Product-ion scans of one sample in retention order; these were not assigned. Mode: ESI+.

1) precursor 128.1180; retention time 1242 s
(58.066) 8
(59.061) 49
(60.045) 13
(68.050) 12
(70.066) 60
(83.061) 14
(84.081) 17
(85.040) 34
(85.076) 56
(86.060) 7
(87.056) 18
(87.092) 7
(109.076) 11
(111.092) 100
(112.095) 6
(126.066) 15
(126.102) 23
(128.118) 19

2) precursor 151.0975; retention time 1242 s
(67.030) 61
(68.050) 27
(69.045) 28
(83.061) 21
(89.060) 51
(97.010) 18
(108.068) 23
(109.076) 67
(110.071) 100
(110.084) 19
(111.068) 16
(111.079) 59
(111.091) 23
(122.071) 19
(124.087) 35
(134.071) 22
(149.081) 45
(151.097) 87

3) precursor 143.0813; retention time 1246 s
(56.050) 5
(58.066) 9
(59.061) 65
(60.045) 15
(62.930) 4
(84.045) 12
(84.081) 6
(85.040) 57
(97.076) 5
(99.092) 5
(100.051) 7
(100.076) 19
(100.087) 10
(101.071) 100
(102.066) 7
(102.074) 5
(121.966) 41
(143.081) 9

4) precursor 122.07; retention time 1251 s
(81.045) 4
(82.053) 100
(83.061) 3
(95.061) 2
(122.071) 10

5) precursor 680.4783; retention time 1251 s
(57.071) 6
(383.139) 14
(384.142) 2
(439.202) 54
(440.205) 13
(495.264) 100
(496.268) 33
(551.327) 12
(552.331) 5

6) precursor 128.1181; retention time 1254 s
(58.066) 7
(59.061) 55
(60.045) 12
(68.050) 11
(70.066) 59
(83.061) 12
(84.081) 18
(85.040) 45
(85.076) 58
(86.060) 7
(87.056) 18
(87.092) 7
(109.076) 10
(111.092) 100
(112.095) 7
(126.066) 14
(126.102) 22
(128.118) 19

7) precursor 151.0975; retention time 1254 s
(67.030) 43
(68.050) 29
(69.045) 28
(70.066) 17
(83.061) 19
(89.060) 31
(108.069) 19
(109.076) 60
(110.071) 100
(110.084) 19
(111.068) 18
(111.079) 63
(111.092) 23
(122.071) 18
(124.087) 32
(134.071) 26
(149.082) 44
(151.097) 97

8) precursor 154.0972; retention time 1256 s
(70.066) 36
(72.045) 17
(72.081) 23
(83.061) 16
(85.076) 18
(95.061) 48
(97.076) 20
(109.076) 36
(110.071) 48
(111.092) 49
(112.051) 25
(112.087) 100
(113.071) 19
(114.103) 30
(136.087) 40
(152.082) 35
(152.118) 35
(154.097) 40

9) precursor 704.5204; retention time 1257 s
(55.055) 16
(57.071) 57
(67.055) 42
(69.071) 54
(71.086) 58
(81.070) 72
(83.086) 58
(85.102) 40
(93.070) 18
(95.086) 100
(97.102) 34
(109.101) 44
(121.101) 30
(123.117) 19
(135.117) 23
(184.073) 17
(439.202) 30
(495.264) 56

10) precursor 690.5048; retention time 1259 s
(55.055) 18
(57.071) 68
(67.055) 46
(69.070) 56
(71.086) 69
(81.070) 79
(83.086) 66
(85.102) 44
(93.070) 17
(95.086) 100
(97.102) 44
(109.101) 52
(111.117) 17
(121.101) 36
(123.117) 29
(135.117) 28
(137.132) 16
(280.262) 16

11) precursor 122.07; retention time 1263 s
(81.045) 4
(82.053) 100
(83.061) 4
(95.061) 3
(122.071) 14

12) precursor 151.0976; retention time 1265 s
(67.030) 24
(68.050) 18
(69.045) 20
(83.061) 17
(89.060) 27
(93.045) 38
(108.068) 13
(109.076) 62
(110.071) 82
(110.084) 18
(111.067) 21
(111.080) 31
(111.092) 16
(124.087) 31
(133.076) 13
(134.071) 100
(149.081) 34
(151.097) 95

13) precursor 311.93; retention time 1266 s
(73.029) 3
(89.060) 2
(90.977) 100
(95.086) 2
(101.071) 4
(107.967) 90
(124.087) 2
(133.086) 2
(148.087) 5
(158.964) 40
(175.954) 7
(184.889) 5
(230.140) 4
(254.139) 9
(255.122) 4
(271.166) 15
(272.148) 2

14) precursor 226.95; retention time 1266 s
(59.061) 3
(90.977) 100
(124.087) 11
(125.071) 17
(158.964) 4
(167.081) 2
(207.185) 9
(225.195) 5

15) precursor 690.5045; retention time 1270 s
(55.055) 22
(57.071) 76
(67.055) 52
(69.070) 61
(71.086) 69
(81.070) 86
(83.086) 73
(85.102) 46
(93.070) 20
(95.086) 100
(97.101) 50
(109.101) 55
(111.117) 19
(121.101) 39
(123.117) 31
(135.117) 35
(280.262) 18
(549.485) 19

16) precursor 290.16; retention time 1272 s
(124.037) 12
(124.087) 88
(125.071) 29
(125.090) 6
(148.086) 3
(165.113) 5
(166.097) 100
(167.081) 33
(167.100) 8
(168.084) 3
(190.097) 6
(207.123) 4
(231.123) 7
(232.106) 5
(247.116) 4

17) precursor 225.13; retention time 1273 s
(59.061) 3
(90.977) 100
(124.087) 12
(125.071) 16
(158.964) 3
(167.081) 3
(207.185) 11

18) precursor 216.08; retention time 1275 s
(80.948) 100
(90.977) 37
(107.967) 31
(134.071) 3
(172.071) 2
(175.097) 9
(176.093) 3
(214.116) 11
(214.254) 2

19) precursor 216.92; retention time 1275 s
(80.948) 100
(82.945) 11
(90.977) 43
(107.967) 36
(175.098) 11
(215.089) 9
(215.128) 20

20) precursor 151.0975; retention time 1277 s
(69.045) 6
(83.061) 10
(89.060) 26
(93.045) 41
(109.076) 20
(110.071) 48
(110.083) 7
(111.055) 5
(111.067) 8
(111.080) 8
(111.091) 5
(124.087) 16
(134.071) 100
(135.066) 5
(135.075) 6
(149.070) 10
(149.082) 24
(151.097) 53

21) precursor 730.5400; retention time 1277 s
(151.148) 5
(163.148) 6
(165.163) 3
(184.073) 22
(233.226) 5
(247.241) 7
(251.236) 4
(265.252) 18
(294.278) 9
(308.294) 7
(325.273) 6
(339.288) 7
(589.518) 100
(590.521) 46
(591.533) 43
(645.541) 3
(687.439) 8
(688.443) 4

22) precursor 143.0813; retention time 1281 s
(58.066) 3
(59.061) 24
(60.045) 10
(62.930) 2
(83.061) 2
(84.045) 9
(85.040) 54
(86.060) 2
(100.076) 19
(100.086) 3
(101.071) 100
(102.055) 2
(102.067) 5
(102.075) 3
(121.966) 29
(125.070) 2
(141.072) 3
(143.081) 8

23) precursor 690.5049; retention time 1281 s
(55.055) 20
(57.071) 70
(67.055) 48
(69.070) 56
(71.086) 73
(81.070) 85
(83.086) 68
(85.102) 50
(93.070) 17
(95.086) 100
(97.101) 44
(109.101) 54
(111.117) 20
(121.101) 39
(123.117) 28
(135.117) 30
(280.263) 18
(549.485) 18

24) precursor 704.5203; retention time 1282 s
(55.055) 18
(57.071) 59
(67.055) 43
(69.070) 53
(71.086) 58
(81.070) 72
(83.086) 56
(85.102) 45
(93.070) 16
(95.086) 100
(97.101) 40
(107.086) 12
(109.101) 48
(121.101) 27
(123.117) 20
(135.117) 24
(184.073) 19
(563.502) 16

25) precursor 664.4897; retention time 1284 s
(57.071) 80
(67.055) 30
(69.070) 35
(71.086) 80
(73.029) 21
(81.070) 69
(83.086) 37
(85.102) 56
(95.086) 100
(97.102) 22
(109.101) 45
(111.117) 14
(123.117) 23
(254.247) 13
(383.140) 16
(439.202) 34
(495.264) 31
(523.470) 14

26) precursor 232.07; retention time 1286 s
(82.065) 2
(107.060) 2
(124.087) 6
(129.054) 2
(148.087) 4
(149.070) 2
(189.113) 3
(190.095) 2
(230.139) 100
(232.068) 2

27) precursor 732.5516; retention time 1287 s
(55.055) 24
(57.071) 45
(67.055) 41
(69.071) 50
(71.086) 42
(81.070) 66
(83.086) 61
(85.102) 30
(93.070) 15
(95.086) 100
(97.101) 44
(107.086) 12
(109.101) 52
(111.117) 16
(121.101) 29
(123.117) 18
(135.117) 23
(184.073) 67

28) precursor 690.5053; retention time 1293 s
(55.055) 21
(57.071) 69
(67.055) 44
(69.070) 64
(71.086) 76
(81.070) 85
(83.086) 65
(85.102) 45
(93.070) 17
(95.086) 100
(97.101) 47
(109.101) 51
(121.101) 38
(123.117) 31
(135.117) 27
(137.132) 17
(280.262) 16
(549.486) 16

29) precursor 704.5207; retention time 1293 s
(55.055) 16
(57.071) 62
(67.055) 40
(69.071) 50
(71.086) 63
(81.070) 75
(83.086) 53
(85.102) 39
(93.070) 16
(95.086) 100
(97.101) 35
(109.101) 47
(121.101) 23
(123.117) 20
(135.117) 25
(184.073) 23
(294.279) 16
(563.502) 12

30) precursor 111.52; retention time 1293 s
(72.938) 2
(77.999) 2
(87.004) 62
(88.005) 100
(89.002) 47
(90.001) 3
(96.010) 11
(97.010) 99
(98.007) 39
(98.962) 2
(99.006) 4
(106.015) 8

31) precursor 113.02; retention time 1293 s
(69.070) 3
(70.066) 4
(71.030) 5
(73.047) 26
(78.999) 3
(80.035) 4
(88.005) 100
(89.002) 89
(90.001) 15
(91.058) 19
(94.037) 3
(97.010) 79
(98.008) 78
(99.006) 7
(106.015) 6
(107.013) 4
(111.092) 6
(113.023) 5

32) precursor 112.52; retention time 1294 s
(73.047) 9
(88.005) 100
(89.002) 62
(90.001) 13
(91.001) 3
(91.058) 4
(97.010) 89
(98.007) 48
(99.006) 3
(106.015) 4
(106.085) 2
(107.013) 3

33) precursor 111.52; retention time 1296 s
(87.005) 37
(88.005) 100
(89.002) 50
(90.001) 5
(94.004) 2
(95.971) 2
(96.009) 4
(97.010) 96
(98.007) 43
(99.006) 9
(106.015) 4
(107.013) 4

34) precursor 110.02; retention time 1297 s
(77.999) 2
(87.004) 42
(88.005) 100
(89.002) 6
(96.010) 9
(97.010) 96
(106.015) 9

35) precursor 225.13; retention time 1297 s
(113.964) 5
(114.956) 29
(115.964) 18
(116.972) 10
(117.980) 63
(124.087) 13
(125.071) 17
(132.967) 19
(133.974) 6
(139.988) 13
(140.995) 12
(141.958) 5
(143.959) 32
(159.969) 6
(161.969) 100
(179.980) 11
(184.985) 5
(207.185) 7

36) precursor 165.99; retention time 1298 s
(84.045) 4
(107.061) 4
(124.087) 100
(125.071) 9
(125.091) 6
(148.086) 10

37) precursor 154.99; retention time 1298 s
(72.938) 8
(79.997) 11
(89.002) 89
(90.001) 23
(91.001) 9
(98.008) 100
(99.006) 24
(101.011) 56
(102.011) 9
(107.013) 9
(110.016) 14
(112.018) 23
(113.964) 23
(115.964) 19
(117.960) 19
(131.974) 9
(135.970) 15
(140.975) 14

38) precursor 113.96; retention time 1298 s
(69.071) 5
(71.030) 13
(73.048) 24
(89.002) 95
(90.001) 21
(91.001) 6
(91.058) 14
(98.008) 100
(99.006) 27
(100.006) 6

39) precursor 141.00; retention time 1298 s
(57.936) 8
(59.061) 2
(59.931) 2
(74.097) 5
(98.962) 2
(98.984) 21
(100.076) 40
(101.071) 2
(114.980) 8
(116.972) 100
(118.967) 43
(132.991) 3

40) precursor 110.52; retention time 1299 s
(74.906) 2
(87.004) 57
(88.005) 100
(89.002) 46
(96.009) 9
(97.010) 91
(98.007) 32
(106.015) 13

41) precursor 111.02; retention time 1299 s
(79.000) 3
(86.007) 4
(87.005) 48
(88.005) 99
(89.002) 61
(96.009) 3
(97.010) 100
(98.008) 46
(106.015) 8

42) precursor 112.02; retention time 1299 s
(87.004) 33
(88.005) 100
(89.002) 39
(90.001) 6
(96.010) 5
(96.930) 2
(97.010) 88
(98.007) 47
(99.006) 6
(106.015) 4
(107.013) 5

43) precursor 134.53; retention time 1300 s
(59.050) 2
(79.997) 3
(88.022) 3
(89.002) 100
(90.001) 32
(91.001) 9
(98.007) 100
(99.006) 26
(100.006) 10
(101.011) 10
(107.013) 9
(108.011) 3
(110.017) 3
(117.959) 26
(118.968) 7
(119.957) 7
(121.957) 2

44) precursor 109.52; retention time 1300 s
(86.007) 3
(87.004) 52
(88.005) 100
(96.010) 10
(97.010) 85
(106.015) 9

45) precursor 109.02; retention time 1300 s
(77.999) 3
(86.007) 3
(87.004) 100
(88.005) 22
(96.010) 20
(97.010) 22
(106.015) 2

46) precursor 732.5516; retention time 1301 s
(55.055) 19
(57.071) 44
(67.055) 45
(69.070) 61
(71.086) 43
(81.070) 72
(83.086) 65
(85.102) 32
(93.070) 15
(95.086) 100
(97.101) 50
(107.086) 16
(109.101) 51
(111.117) 14
(121.101) 31
(123.117) 21
(135.117) 25
(184.073) 91

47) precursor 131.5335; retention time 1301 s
(78.999) 4
(87.004) 19
(88.005) 100
(89.002) 48
(96.010) 3
(97.010) 86
(98.007) 36
(100.015) 3
(101.012) 3
(106.015) 8
(107.013) 3
(111.020) 3
(113.964) 4
(115.964) 23
(116.972) 5
(117.959) 10

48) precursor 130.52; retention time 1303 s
(78.999) 3
(87.004) 26
(88.005) 100
(89.002) 4
(96.010) 3
(97.010) 79
(98.007) 3
(100.014) 4
(106.015) 6
(113.964) 7
(115.964) 22
(116.972) 5

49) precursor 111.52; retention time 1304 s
(78.999) 2
(87.004) 47
(88.005) 100
(89.002) 40
(90.001) 3
(96.010) 12
(97.010) 73
(98.007) 40
(106.015) 8

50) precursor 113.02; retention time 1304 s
(71.030) 4
(73.047) 9
(88.005) 92
(89.002) 79
(90.001) 20
(94.060) 4
(97.010) 100
(98.007) 62
(99.006) 14
(106.015) 15
(107.013) 5
(113.023) 4

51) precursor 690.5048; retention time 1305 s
(55.055) 19
(57.071) 72
(67.055) 49
(69.070) 56
(71.086) 71
(81.070) 80
(83.086) 66
(85.102) 50
(93.070) 20
(95.086) 100
(97.101) 51
(109.101) 49
(111.117) 17
(121.101) 43
(123.117) 27
(135.116) 27
(280.262) 18
(549.485) 18

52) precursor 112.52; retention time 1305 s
(73.047) 12
(78.999) 3
(88.005) 99
(89.002) 55
(90.001) 6
(91.057) 3
(92.047) 10
(97.010) 100
(98.008) 52
(99.006) 4
(106.015) 6
(107.013) 3

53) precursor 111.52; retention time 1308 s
(72.938) 6
(77.999) 6
(87.004) 100
(88.005) 96
(89.002) 41
(90.001) 6
(96.010) 22
(97.010) 79
(98.007) 32
(99.006) 3
(106.015) 6

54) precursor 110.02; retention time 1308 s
(86.007) 6
(87.004) 100
(88.005) 96
(96.010) 16
(97.010) 86
(98.007) 3
(106.015) 6

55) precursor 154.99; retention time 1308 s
(72.938) 28
(79.997) 10
(89.002) 98
(90.001) 24
(98.008) 100
(99.006) 30
(100.006) 9
(101.011) 56
(102.011) 10
(110.017) 20
(112.018) 21
(113.017) 8
(113.964) 79
(115.964) 24
(117.960) 22
(131.974) 28
(135.970) 15
(140.975) 16

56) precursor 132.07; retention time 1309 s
(77.999) 2
(78.999) 4
(87.004) 35
(88.005) 100
(89.002) 48
(90.001) 8
(96.010) 6
(97.010) 86
(98.008) 38
(99.006) 7
(100.014) 5
(101.011) 3
(106.015) 7
(107.013) 4
(113.964) 9
(115.964) 23
(116.972) 6
(117.960) 9

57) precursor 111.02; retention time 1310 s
(87.004) 100
(88.005) 91
(89.002) 46
(96.010) 18
(97.010) 89
(98.008) 37
(103.016) 2
(107.013) 2
(109.076) 3

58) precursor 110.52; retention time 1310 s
(77.999) 4
(87.004) 100
(88.005) 86
(89.002) 37
(96.009) 15
(97.010) 83
(98.007) 36
(107.013) 3

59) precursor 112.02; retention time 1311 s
(76.078) 2
(87.004) 75
(88.005) 100
(89.002) 40
(89.108) 3
(90.001) 3
(96.009) 11
(97.010) 69
(98.007) 37
(99.005) 8
(107.013) 3

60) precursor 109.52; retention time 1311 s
(77.999) 4
(78.999) 3
(87.004) 100
(88.005) 63
(96.010) 20
(97.010) 58
(106.015) 4

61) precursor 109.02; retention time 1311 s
(72.938) 2
(77.999) 4
(86.007) 5
(87.004) 100
(88.004) 10
(96.010) 18
(97.010) 4

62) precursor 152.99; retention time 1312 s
(78.999) 11
(79.997) 8
(88.005) 100
(89.002) 56
(90.001) 9
(97.010) 91
(98.007) 45
(100.014) 32
(101.011) 27
(106.015) 8
(111.020) 22
(112.018) 13
(113.964) 9
(115.964) 18
(117.960) 8
(133.974) 13
(138.980) 13
(140.975) 8

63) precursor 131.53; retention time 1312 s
(77.999) 3
(78.999) 4
(87.004) 45
(88.005) 100
(89.002) 44
(96.010) 8
(97.010) 83
(98.008) 38
(100.015) 4
(101.012) 2
(106.015) 7
(107.013) 3
(111.020) 3
(113.964) 13
(115.964) 22
(116.972) 6
(117.960) 9
(118.968) 2

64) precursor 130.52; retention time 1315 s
(77.999) 3
(78.999) 4
(85.007) 3
(86.007) 2
(87.004) 47
(88.005) 100
(89.002) 3
(96.010) 8
(97.010) 88
(98.008) 3
(100.014) 4
(106.015) 6
(111.020) 2
(113.964) 12
(115.964) 20
(116.972) 5

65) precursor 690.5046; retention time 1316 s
(55.055) 20
(57.071) 69
(67.055) 47
(69.070) 62
(71.086) 71
(81.070) 75
(83.086) 66
(85.102) 45
(93.070) 18
(95.086) 100
(97.101) 46
(109.101) 52
(111.117) 18
(121.101) 38
(123.117) 30
(135.117) 34
(149.132) 17
(549.487) 19

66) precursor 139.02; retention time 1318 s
(56.966) 25
(57.935) 7
(74.097) 8
(97.992) 3
(98.000) 4
(98.984) 100
(100.076) 5
(113.964) 5
(116.972) 81
(122.000) 5
(122.071) 4

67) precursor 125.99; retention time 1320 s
(83.061) 5
(84.045) 5
(84.960) 7
(90.020) 3
(107.061) 3
(124.087) 100

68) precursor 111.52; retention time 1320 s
(77.999) 3
(87.004) 93
(88.005) 100
(89.002) 49
(90.001) 8
(96.010) 24
(97.010) 98
(98.008) 39
(99.006) 4
(106.015) 2

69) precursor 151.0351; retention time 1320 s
(69.994) 3
(78.999) 9
(87.004) 3
(88.005) 100
(89.002) 10
(97.010) 40
(98.008) 4
(100.014) 20
(111.020) 43
(112.018) 4
(115.964) 13
(116.972) 2
(128.019) 4
(133.974) 12
(138.980) 10

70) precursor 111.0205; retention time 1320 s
(77.999) 3
(79.018) 4
(87.004) 100
(88.005) 79
(89.002) 40
(96.010) 26
(97.010) 79
(98.007) 34
(106.015) 7
(109.076) 3

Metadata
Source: Nostoc punctiforme
Acquired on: Q Exactive
Preparation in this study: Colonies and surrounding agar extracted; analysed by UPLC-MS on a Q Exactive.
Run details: medium: BG110 agar (no nitrogen); strain: ATCC 29133 (PCC 73102); genotype: wild type; extract: colony and surrounding agar
Study: Nostoc punctiforme ATCC 29133
